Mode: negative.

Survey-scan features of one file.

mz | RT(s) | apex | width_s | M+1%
214.823 | 1086 | 2.1e1 | 11 | -
184.888 | 1086 | 1.6e1 | 15 | -
510.617 | 1087 | 1.7e1 | 10 | -
504.594 | 1088 | 1.6e1 | 9 | -
741.484 | 1088 | 1.5e1 | 10 | -
433.660 | 1089 | 1.9e1 | 11 | -
259.823 | 1089 | 1.9e1 | 10 | -
601.605 | 1090 | 2.1e1 | 9 | -
444.676 | 1090 | 1.9e1 | 10 | -
296.790 | 1090 | 1.9e1 | 4 | -
589.574 | 1090 | 1.8e1 | 9 | -
671.549 | 1090 | 1.6e1 | 8 | -
428.644 | 1090 | 1.5e1 | 7 | -
538.652 | 1090 | 1.1e1 | 10 | -
592.595 | 1092 | 2.2e1 | 8 | -
405.702 | 1092 | 1.8e1 | 13 | -
509.618 | 1092 | 1.7e1 | 7 | -
145.899 | 1093 | 2.1e1 | 15 | -
366.712 | 1093 | 1.5e1 | 6 | -
441.685 | 1093 | 1.4e1 | 7 | -
163.891 | 1094 | 1.2e1 | 8 | -
519.667 | 1094 | 1.1e1 | 12 | -
714.556 | 1095 | 1.9e1 | 6 | -
312.781 | 1095 | 1.9e1 | 9 | -
503.617 | 1096 | 1.3e1 | 8 | -
166.893 | 1096 | 1.2e1 | 6 | -
357.711 | 1097 | 2.0e1 | 10 | -
260.818 | 1097 | 1.3e1 | 9 | -
434.683 | 1098 | 1.6e1 | 12 | -
392.825 | 1099 | 2.2e1 | 6 | -
644.615 | 1100 | 1.9e1 | 6 | -
220.825 | 1100 | 1.7e1 | 11 | -
212.829 | 1100 | 1.0e1 | 12 | -
166.889 | 1100 | 9.2e0 | 11 | -
217.860 | 1101 | 1.9e1 | 7 | -
145.897 | 1101 | 1.6e1 | 7 | -
249.806 | 1102 | 1.7e1 | 12 | -
431.650 | 1102 | 1.2e1 | 9 | -
186.885 | 1102 | 1.0e1 | 6 | -
638.563 | 1102 | 8.1e0 | 7 | -
299.784 | 1103 | 2.2e1 | 19 | -
757.527 | 1103 | 1.2e1 | 7 | -
187.887 | 1103 | 1.1e1 | 22 | -
568.601 | 1103 | 1.0e1 | 14 | -
453.684 | 1104 | 1.7e1 | 11 | -
214.820 | 1104 | 1.4e1 | 12 | -
404.711 | 1105 | 1.5e1 | 13 | -
220.830 | 1105 | 1.2e1 | 9 | -
405.710 | 1105 | 1.0e1 | 8 | -
509.619 | 1105 | 1.0e1 | 8 | -
188.884 | 1105 | 9.1e0 | 12 | -
216.827 | 1106 | 2.1e1 | 7 | -
298.787 | 1106 | 1.7e1 | 11 | -
538.700 | 1106 | 1.1e1 | 7 | -
401.801 | 1106 | 8.1e0 | 8 | -
544.585 | 1106 | 6.1e0 | 11 | -
520.588 | 1107 | 1.2e1 | 9 | -
176.852 | 1107 | 8.1e0 | 7 | -
646.640 | 1107 | 7.1e0 | 13 | -
246.810 | 1107 | 7.1e0 | 11 | -
260.815 | 1108 | 1.0e1 | 7 | -
451.695 | 1109 | 1.4e1 | 10 | -
443.756 | 1109 | 6.9e0 | 8 | -
401.801 | 1110 | 8.1e0 | 8 | -
163.895 | 1110 | 7.1e0 | 9 | -
392.829 | 1111 | 2.1e1 | 9 | -
190.923 | 1111 | 1.5e1 | 7 | -
412.697 | 1111 | 7.4e0 | 9 | -
475.657 | 1112 | 7.2e0 | 8 | -
519.603 | 1113 | 1.5e1 | 10 | -
391.824 | 1113 | 1.2e1 | 5 | -
222.827 | 1113 | 8.1e0 | 8 | -
389.826 | 1113 | 7.1e0 | 4 | -
115.922 | 1113 | 5.1e0 | 14 | -
249.809 | 1114 | 1.3e1 | 9 | -
517.616 | 1114 | 1.2e1 | 9 | -
137.011 | 1115 | 1.5e1 | 3 | -
218.825 | 1116 | 1.4e1 | 9 | -
245.816 | 1116 | 1.2e1 | 11 | -
527.668 | 1116 | 9.8e0 | 6 | -
457.678 | 1116 | 6.1e0 | 6 | -
390.828 | 1117 | 1.5e1 | 7 | -
366.715 | 1117 | 1.2e1 | 8 | -
437.673 | 1117 | 9.4e0 | 7 | -
329.752 | 1117 | 7.1e0 | 5 | -
140.900 | 1118 | 1.7e1 | 21 | -
122.968 | 1118 | 1.5e1 | 29 | -
296.786 | 1119 | 1.0e1 | 5 | -
312.778 | 1120 | 9.1e0 | 10 | -
360.724 | 1121 | 1.7e1 | 6 | -
190.882 | 1121 | 1.3e1 | 14 | -
260.828 | 1121 | 7.1e0 | 9 | -
367.715 | 1121 | 5.1e0 | 8 | -
392.817 | 1125 | 1.8e1 | 10 | -
364.715 | 1125 | 1.4e1 | 11 | -
216.829 | 1125 | 1.2e1 | 12 | -
233.820 | 1125 | 1.0e1 | 11 | -
417.696 | 1126 | 5.1e0 | 8 | -
394.831 | 1127 | 1.9e1 | 9 | -
122.972 | 1127 | 1.8e1 | 10 | -
